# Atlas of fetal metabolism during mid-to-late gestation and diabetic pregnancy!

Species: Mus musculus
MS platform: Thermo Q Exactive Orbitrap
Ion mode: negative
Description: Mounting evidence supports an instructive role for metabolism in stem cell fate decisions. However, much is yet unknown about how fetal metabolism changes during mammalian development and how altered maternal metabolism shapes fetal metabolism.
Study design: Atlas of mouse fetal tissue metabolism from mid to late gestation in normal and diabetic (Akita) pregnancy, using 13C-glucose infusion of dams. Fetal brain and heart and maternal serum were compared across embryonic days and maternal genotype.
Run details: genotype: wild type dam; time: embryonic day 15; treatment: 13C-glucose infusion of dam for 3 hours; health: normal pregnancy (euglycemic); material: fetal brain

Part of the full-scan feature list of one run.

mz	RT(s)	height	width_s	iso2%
246.0614	621	2.0e5	14	-
247.0567	621	1.2e5	17	-
166.9740	621	1.2e5	17	-
288.9493	621	6.4e4	17	-
186.9640	621	6.0e4	17	-
390.9807	621	3.2e4	41	-
228.9204	621	2.8e4	14	-
229.0459	621	2.6e4	27	-
184.9530	621	1.9e4	14	-
348.9020	625	2.1e5	17	-
344.0287	625	1.5e5	10	-
401.0496	625	7.7e4	17	-
330.8917	625	5.1e4	14	-
359.0396	625	4.5e4	14	-
180.9803	625	1.9e4	24	-
138.9694	628	1.9e5	17	-
272.9139	628	1.3e5	17	-
254.9033	628	1.2e5	17	-
404.0426	628	9.3e4	21	-
183.0298	628	9.0e4	41	-
264.9422	628	8.8e4	14	-
272.9216	628	6.7e4	17	-
306.9973	628	6.6e4	17	-
271.9245	628	6.4e4	17	-
97.9581	628	6.3e4	17	-
218.9042	628	6.2e4	17	-
336.8677	628	5.2e4	17	-
175.9361	628	4.6e4	14	-
314.8954	628	3.7e4	24	-
374.8983	628	3.4e4	17	-
339.0261	628	3.0e4	17	-
395.0870	628	2.8e4	21	-
253.9138	628	2.4e4	14	-
136.9513	628	2.1e4	17	-
218.9128	628	1.7e4	14	-
294.8956	628	1.5e4	14	-
259.9607	628	1.4e4	14	-
216.9178	631	1.6e5	24	-
196.9308	631	1.3e5	10	-
195.9260	631	1.3e5	14	-
308.0474	631	1.0e5	21	-
96.9333	631	8.7e4	17	-
232.8828	631	8.1e4	17	-
158.9333	631	7.4e4	24	-
314.8761	631	6.8e4	10	-
336.8576	631	6.4e4	14	-
152.9164	631	5.4e4	24	-
238.8912	631	4.7e4	17	-
238.9002	631	4.6e4	24	-
96.9620	631	4.5e4	21	-
136.9387	631	4.0e4	21	-
314.8858	631	3.6e4	14	-
296.9212	631	3.6e4	17	-
218.9434	631	3.1e4	17	-
134.9147	631	3.0e4	21	-
79.9556	631	2.9e4	21	-
406.0135	631	2.8e4	14	-
275.0169	631	2.5e4	27	-
254.8653	631	2.4e4	21	-
336.0156	631	2.2e4	17	-
96.9459	631	2.1e4	14	-
224.9053	631	2.0e4	20	-
260.8727	631	1.6e4	14	-
180.9417	631	1.6e4	17	-
260.8824	631	1.4e4	27	-
539.9827	635	8.6e4	17	-
561.9653	635	2.8e4	14	-
192.9089	635	2.6e4	24	-
330.0293	635	2.2e4	24	-
236.9114	635	1.3e4	17	-
130.0213	638	2.0e5	17	-
372.9697	638	2.0e5	17	29
176.0183	638	1.3e5	20	-
504.9278	638	1.1e5	27	14
131.0247	638	8.5e4	17	-
251.9612	638	7.5e4	24	-
463.9985	638	6.2e4	27	-
177.0218	638	5.4e4	17	-
371.9738	638	5.1e4	20	-
290.9670	638	3.1e4	17	-
254.9905	638	3.0e4	20	-
220.5039	638	2.8e4	24	-
450.9470	638	2.6e4	13	-
463.9839	638	2.4e4	20	-
504.9430	638	2.1e4	34	-
520.9071	638	1.7e4	17	-
180.5206	638	1.6e4	20	-
526.9104	638	1.4e4	24	-
112.0107	642	2.0e5	27	-
190.9477	642	1.6e5	17	-
85.0281	642	9.9e4	27	-
296.9994	642	7.7e4	27	-
182.9551	642	7.4e4	84	-
293.9967	642	6.6e4	24	108
310.9677	642	6.0e4	17	22
191.0549	642	4.9e4	31	-
192.9531	642	4.7e4	20	-
191.0303	642	4.7e4	31	-
191.9505	642	4.5e4	20	-
249.1443	642	4.4e4	17	-
192.0301	642	3.5e4	20	-
182.9304	642	3.5e4	89	-
86.0313	642	2.9e4	24	-
128.0704	642	2.4e4	27	-
191.0362	642	2.4e4	31	-
363.0343	642	1.6e4	17	-
192.0590	642	1.4e4	23	-
193.9566	642	1.4e4	23	-
193.0624	642	1.3e4	30	-
193.0371	642	1.3e4	20	-
213.0007	645	1.2e5	27	25
113.0141	645	1.1e5	27	-
87.0072	645	1.1e5	34	-
212.9883	645	1.0e5	24	29
230.9990	645	8.6e4	24	29
310.9780	645	5.7e4	27	26
215.0078	645	4.0e4	23	-
252.9811	645	3.7e4	23	-
246.9764	645	3.4e4	24	-
114.0174	645	3.4e4	24	-
332.9483	645	2.3e4	20	-
217.0145	645	2.1e4	23	-
182.9764	645	1.8e4	398	-
485.9804	645	1.7e4	17	-
228.9748	645	1.5e4	17	-
326.9429	645	1.4e4	17	-
268.9586	645	1.3e4	17	-
190.9916	648	1.1e5	17	-
604.0685	648	1.1e5	20	-
191.0259	648	8.0e4	34	-
262.0563	648	7.7e4	23	-
182.9375	648	6.6e4	20	-
234.9830	648	4.4e4	30	-
192.0313	648	3.9e4	23	-
606.0749	648	3.6e4	20	-
607.0781	648	3.3e4	17	-
193.0328	648	3.2e4	31	-
610.0889	648	3.1e4	20	-
88.0105	648	2.9e4	24	-
366.0256	648	2.7e4	20	-
608.0820	648	2.5e4	13	-
332.9595	648	2.2e4	27	-
190.9783	648	2.0e4	27	-
191.0409	648	1.9e4	17	-
191.0905	652	1.0e5	20	-
190.9505	652	9.1e4	27	-
192.9955	652	3.4e4	27	-
191.9924	652	3.4e4	31	-
193.0982	652	3.1e4	37	-
182.9983	652	3.0e4	24	-
192.9558	652	2.8e4	31	-
192.0944	652	2.7e4	37	-
191.9530	652	2.7e4	34	-
191.0002	652	2.6e4	27	-
185.0287	652	2.3e4	37	-
190.9889	655	1.1e5	34	-
175.0237	655	8.0e4	24	-
205.0341	655	6.0e4	20	-
176.9349	655	3.8e4	76	-
189.1238	655	2.9e4	24	-
404.1303	655	2.9e4	17	-
339.9913	655	2.1e4	51	-
238.9098	655	2.0e4	76	-
244.0457	655	2.0e4	20	-
340.9945	655	1.9e4	38	-
341.9980	655	1.9e4	31	-
404.0528	655	1.7e4	38	-
264.0177	655	1.6e4	17	-
345.0082	655	1.6e4	31	-
191.0465	659	1.0e5	44	-
481.9761	659	9.8e4	27	-
252.9238	659	3.9e4	69	-
251.4692	659	3.4e4	31	-
192.0501	659	3.1e4	44	-
193.0535	659	2.9e4	44	-
525.0182	659	2.8e4	20	-
336.8869	659	1.3e4	41	-
276.8945	659	1.3e4	93	-
161.9926	659	1.3e4	130	-
131.0813	662	2.3e5	27	-
251.0407	662	4.4e4	27	-
402.0552	662	3.2e4	17	-
171.0740	662	2.6e4	24	-
205.0501	662	1.8e4	27	-
503.9439	662	1.5e4	24	-
271.0222	662	1.4e4	21	-
230.5290	665	1.8e5	21	-
484.0479	665	6.4e4	17	22
326.0598	665	4.2e4	21	-
231.5325	665	4.0e4	17	-
305.0473	665	4.0e4	27	-
286.0675	665	3.2e4	17	-
189.0724	665	2.2e4	24	-
273.0229	665	1.6e4	21	-
560.0423	665	1.5e4	13	-
506.0286	665	1.4e4	13	-
182.8985	669	7.7e4	38	-
196.9279	669	3.9e4	76	-
338.0479	669	2.4e4	35	-
95.0044	669	1.5e4	41	-
